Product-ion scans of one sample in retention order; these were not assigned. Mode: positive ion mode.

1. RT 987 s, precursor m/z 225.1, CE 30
strong (>30%): 221.2
medium (5-30%): 217.7 188.0 164.1 162.8 150.6 127.3 114.7 109.0 84.9 77.5 73.9 70.9 64.7 62.8 56.1 53.5 52.0 51.4

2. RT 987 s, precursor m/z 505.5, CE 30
strong (>30%): 221.2 221.2
medium (5-30%): 503.2 408.1 301.5 232.5 173.9 151.8 150.0 145.9 135.1 120.7 106.9 78.0 72.1 71.7 71.7 66.1 66.1 63.9 58.9 52.4

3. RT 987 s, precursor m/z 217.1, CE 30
strong (>30%): 177.7 170.4 130.2 126.6 119.6 97.7 96.7 92.7 83.0 78.5 71.0 70.9 68.1 66.9 65.4 64.8 62.9 62.8 61.3 60.8

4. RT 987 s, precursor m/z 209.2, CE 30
strong (>30%): 167.7 158.0 120.6 114.4 92.8 88.0 80.8 78.1 74.3 70.5 62.8 58.8 58.2 53.0 51.1 51.0

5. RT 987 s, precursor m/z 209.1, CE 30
strong (>30%): 188.6 187.8 184.5 129.8 105.3 102.1 66.0 63.5 54.6

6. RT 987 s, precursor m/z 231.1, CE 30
strong (>30%): 220.9 220.9 65.6
medium (5-30%): 218.2 141.8 141.0 140.9 132.4 115.3 92.6 65.5 56.2 54.4 54.3 51.3 50.1

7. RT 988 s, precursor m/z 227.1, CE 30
strong (>30%): 223.1 199.2 195.0 168.5 149.7 142.2 123.4 77.3 71.0 68.1 68.0 65.6 51.8
medium (5-30%): 160.2 66.3 65.4 60.5

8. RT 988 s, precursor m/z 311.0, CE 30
strong (>30%): 309.4 306.3 257.0 234.8 231.1 223.1 223.1 219.9 200.2 181.0 163.2 141.0 107.5 93.6 81.0 71.4 68.7 65.3 64.4 57.7
medium (5-30%): 158.1 58.7

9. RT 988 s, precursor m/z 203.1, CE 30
strong (>30%): 174.6 141.0 124.7 118.5 114.4 90.6 78.8 77.7 68.1 64.4 62.9 58.0

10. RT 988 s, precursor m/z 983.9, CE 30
strong (>30%): 623.6 622.9 460.0 385.5 374.5 225.6 225.6 194.7 186.6 181.9 179.4 154.9 147.9 127.9 113.7 104.0 101.3 97.2 84.6 78.5 71.9 68.1

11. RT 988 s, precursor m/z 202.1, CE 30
strong (>30%): 150.1 134.8 132.1 123.1 102.1 84.3 82.4 73.9 68.0 67.9 65.4 62.8 60.4 57.6 57.3 53.7 50.8

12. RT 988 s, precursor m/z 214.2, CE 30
strong (>30%): 200.4 193.7 122.7 96.4 81.5 78.0 71.6 68.7 63.4 56.6

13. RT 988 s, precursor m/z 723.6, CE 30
strong (>30%): 715.4 595.4 387.9 268.2 229.1 223.8 223.8 223.6 133.0 111.3 111.0 93.7 89.4 82.4 74.1 73.1 68.2 68.1 65.5 65.5 62.1 52.0

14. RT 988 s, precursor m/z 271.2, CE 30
strong (>30%): 264.9 227.4 225.2 198.5 192.6 112.7 111.7 105.3 91.1 79.0 77.3 65.4 63.0 62.9 56.2 54.1 50.9 50.5

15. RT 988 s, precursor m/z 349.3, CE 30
strong (>30%): 221.8
medium (5-30%): 348.9 312.7 301.5 290.5 236.2 141.7 131.0 126.8 112.7 108.3 93.1 88.4 77.7 77.4 68.1 66.4 65.4 63.4 63.0 59.9 53.1

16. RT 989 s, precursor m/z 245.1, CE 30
strong (>30%): 221.9
medium (5-30%): 223.6 216.1 211.8 201.6 191.5 102.5 102.1 88.5 77.3 77.3 74.1 71.0 65.6 65.6 62.9 62.9

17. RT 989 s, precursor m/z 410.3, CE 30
strong (>30%): 301.5 68.2
medium (5-30%): 300.7 284.1 152.5 139.5 122.5 102.5 77.4 77.3 74.1 74.0 68.2 68.2 65.5 65.5 65.5 65.4 64.3 62.9

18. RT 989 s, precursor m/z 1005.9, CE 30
strong (>30%): 408.9 301.5 298.9 148.9 102.1 93.1 86.4 83.9 82.9
medium (5-30%): 985.7 193.0 184.0 160.5 134.4 110.7 103.0 97.3

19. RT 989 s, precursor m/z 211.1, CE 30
strong (>30%): 192.2 187.9 179.8 168.5 165.6 150.8 142.3 141.6 126.7 123.9 74.6 74.3 73.8 71.6 71.5 68.6 62.3 58.7 58.1 55.5 50.4

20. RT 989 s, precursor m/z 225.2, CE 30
strong (>30%): 225.3 225.3 219.3 212.4 208.9 207.8 182.0 167.5 124.8 113.5 102.3 97.8 97.3 85.3 84.4 80.7 65.5 62.9 62.9 58.5 56.1 53.8

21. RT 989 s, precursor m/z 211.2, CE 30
strong (>30%): 204.6 157.4 150.6 145.1 137.1 102.7 71.0 68.1 68.1 65.4 63.0 62.8 53.3 52.8

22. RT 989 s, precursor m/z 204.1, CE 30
strong (>30%): 191.7 183.6 175.0 160.9 124.2 120.3 117.7 101.9 95.3 85.1 71.7 65.9 63.4 52.4 52.2 52.0

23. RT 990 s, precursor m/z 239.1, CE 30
strong (>30%): 222.1 222.1 186.5 184.8 166.9 144.8 139.9 130.0 112.6 88.4 84.6
medium (5-30%): 211.5 187.4 181.7 150.1 97.2 89.0 76.9 58.3 51.7 50.2

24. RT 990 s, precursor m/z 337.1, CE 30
strong (>30%): 309.5 301.5 287.7 240.3 227.9 223.3 223.3 150.1 128.5 125.9 119.3 115.3 86.5 80.3 70.8 68.1 53.6 53.2 50.2

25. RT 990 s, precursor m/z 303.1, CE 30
strong (>30%): 301.5 288.5 223.3 223.2 172.5 152.6 135.9 69.1 68.7 68.7 65.9 63.5 63.4 63.4 63.4 63.4 62.0 61.0 59.4 54.6 54.3 53.9

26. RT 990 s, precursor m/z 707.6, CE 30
strong (>30%): 490.1 308.7 261.5 260.5 248.3 224.5 223.9 223.9 211.0 170.4 154.5 146.6 137.8 121.1 117.3 99.2 92.7 80.7 71.0 71.0 70.9 52.9

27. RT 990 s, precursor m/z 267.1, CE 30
strong (>30%): 222.4
medium (5-30%): 236.2 166.0 140.0 128.7 121.0 107.6 106.9 102.1 91.7 90.6 77.8 75.3 68.1 65.5 65.4 65.4 63.2 58.4 53.9

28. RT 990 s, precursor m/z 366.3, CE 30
strong (>30%): 301.5 221.7
medium (5-30%): 347.2 303.3 279.2 261.1 175.9 145.0 103.0 84.3 79.0 71.0 66.0 51.9

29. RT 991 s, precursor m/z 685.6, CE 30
strong (>30%): 660.3 557.3 534.9 442.3 309.3 261.2 224.9 224.3 197.7 160.9 150.7 145.9 105.3 102.1 92.0 77.3 68.2 68.1 68.1 68.1 57.8 56.3

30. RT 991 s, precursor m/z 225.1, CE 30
strong (>30%): 176.5 176.2 152.1 104.7 96.8 77.0 76.9 70.9 65.4 62.7 53.5

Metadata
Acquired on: Thermo Q Exactive HF-X Orbitrap
Study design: Lipidomics of plasma lipoprotein fractions separated by size exclusion chromatography from transgenic mice carrying human PNPLA3 I148M or wild-type PNPLA3. The aim is to compare triglyceride abundance across VLDL fractions to assess VLDL secretion differences.
Run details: method: reversed phase C30, polarity switching; run type: pooled QC; sample source: Plasma VLDL Fraction; sec fraction: QC Pool; material: Blood (plasma)
Dataset: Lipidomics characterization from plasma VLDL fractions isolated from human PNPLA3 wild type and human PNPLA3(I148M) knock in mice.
